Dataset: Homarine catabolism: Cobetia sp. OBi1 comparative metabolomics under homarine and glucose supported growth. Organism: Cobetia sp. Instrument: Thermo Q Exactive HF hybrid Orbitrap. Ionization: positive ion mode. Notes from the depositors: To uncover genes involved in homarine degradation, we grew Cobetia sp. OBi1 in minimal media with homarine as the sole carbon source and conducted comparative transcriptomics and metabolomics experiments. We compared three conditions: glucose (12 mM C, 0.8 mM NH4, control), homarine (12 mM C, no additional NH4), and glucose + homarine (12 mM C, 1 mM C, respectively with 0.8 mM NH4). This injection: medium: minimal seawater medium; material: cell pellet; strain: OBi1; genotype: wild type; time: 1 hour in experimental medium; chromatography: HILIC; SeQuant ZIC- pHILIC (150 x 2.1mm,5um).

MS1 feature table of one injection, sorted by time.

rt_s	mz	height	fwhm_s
832	404.064	8.4e3	14
832	167.107	8.2e3	49
833	61.061	1.5e4	17
833	61.042	1.1e4	18
833	61.068	8.8e3	24
833	72.045	8.2e3	46
834	690.972	2.1e4	10
834	60.067	2.1e4	17
834	535.507	1.7e4	12
834	268.951	1.4e4	14
834	765.995	1.1e4	5
834	829.943	8.4e3	4
834	292.048	8.0e3	16
834	232.991	8.7e4	10
834	364.013	8.5e4	11
834	345.989	7.8e4	11
834	482.965	7.3e4	12
834	134.025	7.2e4	13
834	597.959	7.0e4	13
834	134.027	6.4e4	13
834	596.996	5.6e4	10
834	765.495	5.5e4	9
834	711.991	5.5e4	10
834	712.953	4.7e4	13
834	116.001	4.4e4	12
834	391.958	4.4e4	17
834	186.054	3.5e4	19
834	317.991	3.0e4	15
834	826.984	2.8e4	9
834	235.950	2.7e4	13
834	482.002	2.2e4	9
834	646.030	2.0e4	13
834	252.013	1.9e4	5
834	161.059	1.8e4	13
834	262.034	1.7e4	19
834	531.037	1.7e4	15
834	827.946	1.6e4	15
834	232.999	1.6e4	6
834	228.232	1.6e4	271
834	370.963	1.4e4	57
834	292.942	1.4e4	19
834	481.903	1.4e4	12
834	440.993	1.3e4	8
834	276.053	1.3e4	7
834	708.498	1.2e4	7
834	367.007	1.2e4	11
834	227.061	1.2e4	19
834	350.932	1.2e4	12
834	823.491	1.1e4	13
834	252.022	1.1e4	7
834	692.966	1.1e4	6
834	347.985	1.0e4	11
834	94.546	9.5e3	19
834	670.980	9.3e3	14
834	122.060	9.1e3	54
834	150.055	8.7e3	7
834	880.488	8.7e3	8
834	710.475	8.7e3	7
834	129.139	8.5e3	43
834	150.091	8.4e3	23
834	582.917	8.4e3	13
834	290.962	8.3e3	16
834	147.977	8.1e3	32
834	697.910	8.0e3	17
834	171.076	7.8e3	25
834	372.961	7.5e3	12
835	411.989	7.8e4	26
835	367.971	6.9e4	15
835	465.926	5.6e4	13
835	260.001	3.2e4	24
835	650.501	3.1e4	13
835	404.026	3.0e4	26
835	580.919	2.1e4	13
835	416.042	2.1e4	15
835	462.979	1.9e4	9
835	695.914	1.9e4	14
835	93.045	1.8e4	32
835	714.948	1.4e4	14
835	369.967	1.4e4	11
835	278.961	1.2e4	6
835	85.051	8.8e3	57
835	288.290	8.6e3	92
835	140.143	8.4e3	22
835	294.975	8.4e3	15
835	108.057	7.8e3	11
835	158.118	7.5e3	17
835	97.051	7.5e3	8
837	179.010	2.5e4	13
837	231.994	1.7e4	9
837	393.955	1.4e4	17
837	139.979	1.1e4	13
837	810.907	1.0e4	11
837	144.102	9.0e3	49
837	596.897	8.8e3	10
837	122.547	7.8e3	57
837	121.029	7.5e3	29
837	88.087	7.4e3	17
837	254.973	2.0e4	17
837	153.957	1.7e4	20
837	115.076	1.1e4	40
837	211.005	1.0e4	22
837	366.010	1.0e4	7
837	114.055	9.9e3	36
837	484.961	9.4e3	21
837	392.960	9.3e3	8
837	392.288	7.8e3	49
838	61.048	5.4e4	19
838	301.048	3.8e4	18
838	106.053	2.2e4	187
838	218.975	1.0e4	34
839	613.159	4.3e4	18
839	325.999	9.3e3	27
839	151.097	9.0e3	99
839	536.165	8.1e3	122
840	711.127	2.5e4	13
840	112.112	8.1e3	114
840	170.027	7.4e3	8
840	432.238	7.4e3	7
842	113.046	8.7e3	43
842	152.128	8.0e3	58
842	274.032	7.7e3	9
842	107.045	7.6e3	47
843	431.014	9.3e3	18
843	76.040	7.9e3	34
844	154.050	8.9e3	69
845	234.186	7.9e3	15
846	221.008	1.5e4	22
846	224.100	7.4e3	6
847	188.128	7.6e3	37
849	456.027	1.3e4	24
849	114.559	1.1e4	32
849	263.088	9.4e3	6
851	339.345	1.4e4	92
852	215.081	7.0e4	13
852	230.066	3.9e4	10
852	714.950	7.6e3	8
853	602.914	1.1e4	7
854	717.908	7.8e3	4
854	470.881	7.6e3	7
855	746.099	4.8e4	17
855	306.130	2.2e4	10
855	306.004	1.4e4	12
855	372.926	1.3e4	9
855	396.914	1.0e4	16
855	487.921	9.2e3	8
855	390.008	9.1e3	6
855	156.102	8.0e3	55
856	293.134	6.1e4	8
856	270.058	5.5e4	8
856	257.933	3.9e4	15
856	396.395	1.2e4	48
856	401.869	7.6e3	10
857	191.010	1.5e4	12
857	240.906	8.4e3	8
857	149.109	7.8e3	41
857	193.134	7.3e3	7
858	354.099	3.3e4	324
858	190.107	2.9e4	124
858	278.862	2.3e4	13
858	382.837	1.3e4	12
858	139.050	1.1e4	68
858	284.870	1.0e4	27
858	340.083	8.7e3	48
859	262.888	7.0e4	16
859	158.913	3.1e4	28
859	176.962	2.3e4	25
859	220.916	2.1e4	22
859	285.964	1.8e4	15
859	310.959	1.8e4	13
859	198.944	1.5e4	39
859	382.130	1.4e4	46
859	168.990	8.4e3	11
859	82.066	7.4e3	39
859	264.884	7.4e3	10
859	182.009	7.3e3	14
860	256.030	1.8e4	12
860	322.946	1.1e4	13
860	150.091	7.9e3	72
862	183.965	6.3e4	27
862	353.998	1.3e4	10
862	220.133	8.0e3	168
863	297.057	5.2e4	12
863	312.041	2.3e4	30
863	301.103	2.2e4	11
863	208.982	1.1e4	28
863	257.113	1.1e4	7
863	108.058	9.6e3	15
864	196.108	8.6e4	4
864	147.076	4.5e4	12
864	84.045	4.4e4	23
864	224.979	2.9e4	63
864	166.015	2.7e4	24
864	176.139	2.6e4	375
864	215.016	2.2e4	11
864	161.092	1.8e4	8
864	283.019	1.3e4	50
864	144.934	9.4e3	26
864	433.022	9.0e3	89
864	324.077	8.1e3	83
864	140.143	8.1e3	110
